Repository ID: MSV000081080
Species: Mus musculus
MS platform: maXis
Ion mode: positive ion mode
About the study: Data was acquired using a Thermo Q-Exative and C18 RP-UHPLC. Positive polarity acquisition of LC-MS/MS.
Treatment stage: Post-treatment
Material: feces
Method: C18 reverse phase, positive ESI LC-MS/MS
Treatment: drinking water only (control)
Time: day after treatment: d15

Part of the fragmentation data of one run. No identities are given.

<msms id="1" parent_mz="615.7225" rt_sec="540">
<mz_values>103.034 108.082 117.087 133.083 172.091 175.126 197.103 302.172 329.233 337.224 343.164 349.170 389.231 393.200 418.750 447.277 467.293 476.283 487.301 505.314 509.279 563.365 612.742 613.683 614.035 615.719</mz_values>
<intensity_values>3 5 7 6 3 6 3 3 17 10 4 5 8 4 4 4 3 4 4 7 5 4 4 5 4 100</intensity_values>
</msms>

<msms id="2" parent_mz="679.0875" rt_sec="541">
<mz_values>89.057 115.072 117.085 133.082 144.070 177.103 197.106 333.173 347.191 396.218 432.254 433.230 440.250 446.264 449.246 453.270 463.279 479.267 534.322 554.318 566.338 607.344 676.167 676.410 677.047 677.385 677.475 679.086</mz_values>
<intensity_values>3 2 4 4 3 3 2 2 3 3 3 3 4 2 3 2 3 2 3 3 2 3 3 3 5 5 2 100</intensity_values>
</msms>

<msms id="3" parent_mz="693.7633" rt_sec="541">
<mz_values>117.088 133.080 157.114 177.115 255.148 321.169 334.173 346.192 361.186 366.225 389.235 391.217 407.214 419.214 432.255 447.262 462.251 505.311 549.333 570.318 607.371 645.387 683.403 685.375 691.726 692.059 693.761</mz_values>
<intensity_values>6 5 5 3 2 2 3 4 2 3 4 3 3 3 3 3 3 3 3 3 4 3 2 3 8 7 100</intensity_values>
</msms>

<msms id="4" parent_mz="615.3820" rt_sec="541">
<mz_values>117.085 133.081 157.125 329.232 330.232 333.179 337.223 357.110 371.224 389.231 390.243 393.189 395.731 418.245 419.202 431.746 447.275 453.266 504.302 505.306 518.328 528.675 535.285 563.352 567.311 613.429 613.671 615.380</mz_values>
<intensity_values>6 9 4 16 5 5 9 4 5 7 6 6 5 5 4 4 6 5 4 12 5 5 8 6 5 4 4 100</intensity_values>
</msms>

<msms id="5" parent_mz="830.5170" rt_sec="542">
<mz_values>99.078 117.086 147.058 151.091 157.095 157.111 233.168 389.237 420.258 438.293 447.273 477.312 487.860 503.297 563.347 594.326 603.848 621.392 679.428 710.418 786.476 787.153 795.537 801.512 801.549 826.991 827.964 830.517</mz_values>
<intensity_values>3 7 2 2 3 3 2 3 2 2 2 2 2 2 3 2 2 4 2 2 4 2 2 3 3 2 2 100</intensity_values>
</msms>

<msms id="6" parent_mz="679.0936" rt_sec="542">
<mz_values>101.096 103.036 108.083 117.089 151.089 166.086 197.113 363.189 375.200 377.207 391.225 433.270 437.231 440.237 451.249 462.275 477.290 505.319 563.335 581.328 583.309 621.407 651.416 676.102 676.743 677.058 677.383 679.093</mz_values>
<intensity_values>2 2 3 3 2 3 2 2 2 2 2 3 2 2 3 3 3 5 2 3 2 2 3 2 3 6 8 100</intensity_values>
</msms>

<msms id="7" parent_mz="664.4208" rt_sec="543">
<mz_values>89.057 115.073 117.088 173.076 313.203 331.184 352.222 363.183 381.221 389.240 395.225 405.232 432.252 432.739 498.284 545.345 577.354 579.360 609.378 623.381 649.405 653.377 654.381 661.719 662.087 662.385 662.430 664.419</mz_values>
<intensity_values>3 3 4 3 2 3 2 4 3 5 4 3 2 2 2 3 3 2 3 3 3 2 2 4 2 3 5 100</intensity_values>
</msms>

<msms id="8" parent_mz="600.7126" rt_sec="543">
<mz_values>108.083 117.088 133.082 158.120 254.145 315.184 349.205 389.243 447.273 465.260 480.268 489.294 504.301 505.317 506.458 555.022 563.368 581.340 582.307 595.352 597.439 598.853 600.713</mz_values>
<intensity_values>3 6 3 5 3 4 3 6 5 3 3 4 3 4 3 3 5 3 4 5 4 4 100</intensity_values>
</msms>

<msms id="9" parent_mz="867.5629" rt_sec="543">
<mz_values>95.084 99.078 103.036 108.084 117.088 157.102 166.085 175.127 233.170 235.156 264.193 343.209 377.203 493.288 504.306 505.321 549.351 665.086 781.479 783.475 784.483 784.526 841.524 842.525 864.196 864.526 864.863 867.562</mz_values>
<intensity_values>2 2 3 2 3 2 2 2 2 2 2 2 2 2 2 3 2 3 2 2 2 2 2 2 2 3 2 100</intensity_values>
</msms>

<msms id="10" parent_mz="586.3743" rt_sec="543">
<mz_values>89.057 101.058 107.965 117.085 234.170 255.142 344.212 377.206 378.204 389.238 419.252 421.229 435.242 447.280 448.265 461.283 479.265 493.282 505.321 537.306 548.348 563.372 577.862 584.352 584.614 584.855 586.373</mz_values>
<intensity_values>5 4 4 6 4 6 4 5 3 6 4 4 5 3 4 4 5 5 12 5 4 5 5 7 9 6 100</intensity_values>
</msms>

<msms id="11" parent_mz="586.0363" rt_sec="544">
<mz_values>99.085 117.088 133.084 147.122 157.121 233.176 313.195 329.237 363.192 374.276 389.236 432.765 435.241 447.289 447.341 460.777 479.267 481.287 490.797 506.316 537.309 563.364 584.350 586.036</mz_values>
<intensity_values>4 11 5 5 7 5 5 4 4 5 5 6 4 5 4 5 6 5 6 4 5 4 12 100</intensity_values>
</msms>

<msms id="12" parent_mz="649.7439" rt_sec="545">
<mz_values>99.078 115.074 117.087 157.119 261.126 329.177 331.200 333.183 377.204 389.206 396.121 403.230 407.178 418.229 425.248 435.227 437.226 447.752 476.759 477.292 479.254 496.811 504.312 505.320 647.057 647.707 648.041 649.743</mz_values>
<intensity_values>6 4 5 6 4 3 4 4 3 4 4 3 3 5 5 3 3 3 3 4 3 3 3 4 6 8 5 100</intensity_values>
</msms>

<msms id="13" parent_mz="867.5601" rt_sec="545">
<mz_values>95.086 99.077 151.084 233.173 255.150 273.184 313.192 389.242 448.279 505.316 506.334 511.130 609.364 665.410 667.398 783.484 797.496 802.009 809.519 816.551 863.513 864.187 864.530 865.041 865.202 865.860 866.045 867.559</mz_values>
<intensity_values>2 2 2 2 2 3 2 4 2 3 2 2 3 2 3 3 2 2 2 2 2 2 3 2 4 2 2 100</intensity_values>
</msms>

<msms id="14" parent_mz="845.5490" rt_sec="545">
<mz_values>115.074 117.088 175.130 177.108 215.136 233.168 235.158 255.146 275.141 313.188 389.245 391.223 433.262 447.282 449.263 563.369 623.376 679.459 681.409 797.514 837.937 838.632 841.486 841.890 842.217 842.552 842.885 845.548</mz_values>
<intensity_values>1 3 2 2 1 2 2 1 1 2 2 2 1 3 1 1 1 2 2 2 1 1 1 1 2 2 2 100</intensity_values>
</msms>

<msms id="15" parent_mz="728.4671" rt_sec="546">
<mz_values>101.092 108.083 117.088 133.080 157.116 175.125 313.183 331.195 363.186 389.233 429.266 447.276 448.278 503.304 505.314 523.289 561.333 563.351 564.352 621.393 679.434 725.097 725.445 726.083 726.407 728.467</mz_values>
<intensity_values>1 1 2 1 1 1 1 1 1 2 1 2 1 1 1 1 1 1 1 1 1 1 1 1 1 100</intensity_values>
</msms>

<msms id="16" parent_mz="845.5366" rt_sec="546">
<mz_values>115.068 117.086 133.081 157.114 175.127 177.105 186.119 195.114 273.189 389.237 447.267 505.313 507.289 508.291 521.311 563.354 565.335 579.356 695.423 739.449 741.451 786.463 841.875 842.217 842.549 843.217 843.529 845.537</mz_values>
<intensity_values>1 3 3 2 3 1 2 2 1 2 3 2 2 1 2 1 2 1 2 2 2 2 2 1 2 2 1 100</intensity_values>
</msms>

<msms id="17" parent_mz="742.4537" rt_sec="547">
<mz_values>108.080 133.079 144.072 157.113 188.092 195.106 196.117 197.105 233.163 319.155 330.172 375.197 410.235 421.230 433.268 447.272 462.291 491.301 505.321 563.358 579.342 653.389 683.084 687.771 696.425 699.925 739.775 742.454</mz_values>
<intensity_values>3 7 5 3 3 3 3 3 5 3 3 3 3 3 6 4 3 3 3 3 3 3 10 4 3 3 3 100</intensity_values>
</msms>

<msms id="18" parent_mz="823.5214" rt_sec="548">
<mz_values>87.040 115.069 117.086 133.082 157.120 186.119 405.227 433.224 447.275 448.268 463.269 506.319 562.356 563.352 579.349 620.378 637.382 638.393 679.440 695.423 751.439 753.472 820.156 820.492 820.832 821.162 821.499 823.522</mz_values>
<intensity_values>1 1 3 1 1 1 1 1 2 1 1 1 1 1 2 1 1 1 1 2 1 2 5 6 4 3 1 100</intensity_values>
</msms>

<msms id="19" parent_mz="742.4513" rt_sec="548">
<mz_values>99.076 108.083 117.087 122.061 133.082 144.072 249.720 313.191 332.211 391.208 438.086 490.291 505.310 514.294 549.332 579.357 615.348 665.421 683.090 687.434 694.045 698.083 698.418 698.453 698.763 740.409 740.741 742.453</mz_values>
<intensity_values>3 3 6 3 4 4 3 3 3 3 3 3 3 3 3 3 3 3 5 4 3 3 4 3 4 6 5 100</intensity_values>
</msms>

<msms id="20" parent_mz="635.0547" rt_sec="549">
<mz_values>117.086 133.084 157.121 219.152 349.165 350.174 389.232 429.254 447.264 448.270 451.229 488.306 505.307 563.342 564.347 567.305 568.297 625.356 629.528 632.113 632.365 633.010 633.349 635.051</mz_values>
<intensity_values>5 2 3 2 4 3 2 2 2 3 3 2 5 2 2 2 2 2 3 3 4 5 4 100</intensity_values>
</msms>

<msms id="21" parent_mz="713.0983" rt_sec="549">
<mz_values>99.074 115.068 117.083 133.078 175.127 188.094 233.166 319.156 374.202 389.227 393.185 396.226 403.225 447.267 454.256 505.306 563.338 609.345 621.390 664.409 667.373 679.426 695.421 710.068 710.400 711.058 711.399 713.097</mz_values>
<intensity_values>2 3 3 4 3 2 3 2 2 2 2 2 2 4 3 4 2 2 2 2 2 3 2 2 3 3 4 100</intensity_values>
</msms>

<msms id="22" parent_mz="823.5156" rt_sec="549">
<mz_values>103.032 108.079 117.084 157.112 175.123 179.115 233.164 347.188 389.233 405.224 487.310 535.283 563.341 579.344 619.361 621.375 622.372 637.384 709.448 753.463 811.509 820.158 820.490 820.828 821.163 821.503 821.649 823.515</mz_values>
<intensity_values>1 1 4 2 2 2 2 2 3 2 2 1 2 2 1 2 1 3 1 1 1 9 10 6 7 3 1 100</intensity_values>
</msms>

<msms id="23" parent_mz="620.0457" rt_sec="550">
<mz_values>87.040 109.101 117.086 133.081 175.127 221.125 291.200 345.183 349.162 371.223 389.234 395.946 403.226 425.242 447.268 448.273 455.958 457.960 477.964 539.978 549.337 557.976 563.349 581.316 596.354 617.356 617.682 620.042</mz_values>
<intensity_values>4 3 5 3 7 3 3 3 3 4 3 3 3 4 5 3 4 3 4 10 3 3 3 3 3 3 3 100</intensity_values>
</msms>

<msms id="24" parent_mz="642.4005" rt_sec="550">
<mz_values>117.086 166.082 186.115 313.179 371.213 389.232 390.238 393.191 409.239 411.226 411.728 431.255 440.244 440.754 447.267 487.297 498.276 563.347 567.307 603.381 620.035 620.373 620.706 621.384 625.361 639.369 639.712 640.713</mz_values>
<intensity_values>70 61 62 78 60 78 57 99 58 63 59 100 64 52 81 52 56 90 52 70 82 70 62 72 61 86 92 51</intensity_values>
</msms>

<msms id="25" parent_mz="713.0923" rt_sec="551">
<mz_values>99.074 108.078 115.069 117.087 133.079 151.075 175.121 233.155 261.116 389.207 405.223 411.236 419.215 447.268 465.236 505.301 563.330 577.318 622.366 654.077 695.414 709.435 709.739 710.056 710.415 711.047 711.389 713.091</mz_values>
<intensity_values>2 2 3 2 2 2 2 3 2 1 1 2 2 3 2 2 2 2 2 1 2 2 2 2 2 3 6 100</intensity_values>
</msms>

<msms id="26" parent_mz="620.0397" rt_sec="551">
<mz_values>89.054 99.074 115.070 117.086 175.122 305.142 313.183 349.161 363.176 377.192 387.215 389.226 393.948 396.215 409.748 425.237 447.265 454.255 475.964 479.257 505.302 539.975 557.982 563.338 599.856 620.038</mz_values>
<intensity_values>2 4 2 2 2 2 2 2 2 2 2 4 2 2 2 3 3 2 2 2 3 6 3 3 2 100</intensity_values>
</msms>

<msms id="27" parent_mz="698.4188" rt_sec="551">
<mz_values>99.074 108.081 133.078 144.073 166.078 233.161 301.145 309.158 330.184 349.160 393.182 418.245 419.245 449.237 462.244 463.259 535.316 553.283 595.320 637.380 650.390 651.385 653.382 695.404 696.072 696.385 696.711 698.417</mz_values>
<intensity_values>2 2 2 2 2 2 2 1 2 2 2 2 2 2 2 2 2 2 2 2 2 2 2 4 2 2 2 100</intensity_values>
</msms>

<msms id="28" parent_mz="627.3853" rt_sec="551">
<mz_values>115.071 175.123 244.153 313.179 349.167 360.196 380.223 389.221 390.223 407.195 418.225 429.258 433.254 447.264 447.752 461.262 465.235 477.281 505.295 506.302 554.339 563.342 581.315 605.695 606.074 621.377 624.693 625.370</mz_values>
<intensity_values>37 55 40 43 41 39 50 88 41 42 51 37 59 89 49 35 40 35 86 65 36 46 48 100 43 59 47 80</intensity_values>
</msms>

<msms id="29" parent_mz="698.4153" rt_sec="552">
<mz_values>115.068 133.077 144.066 157.113 177.100 338.179 391.205 417.735 418.242 425.225 447.258 449.242 469.258 490.278 537.295 581.318 644.392 651.385 653.369 677.354 695.417 695.728 696.369 696.416 696.706 698.415</mz_values>
<intensity_values>2 3 2 2 2 2 2 2 2 2 2 2 2 2 2 2 2 4 2 2 2 2 3 3 2 100</intensity_values>
</msms>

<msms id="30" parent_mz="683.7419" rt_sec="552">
<mz_values>81.070 87.040 115.069 117.083 133.076 175.125 197.100 349.161 359.199 363.179 374.200 377.190 381.208 388.213 405.212 418.229 431.739 447.250 461.269 476.260 634.709 680.384 680.724 681.060 681.386 681.395 682.038 683.740</mz_values>
<intensity_values>2 2 2 2 2 2 1 2 2 2 2 2 2 1 2 2 2 2 2 1 2 2 4 2 2 2 3 100</intensity_values>
</msms>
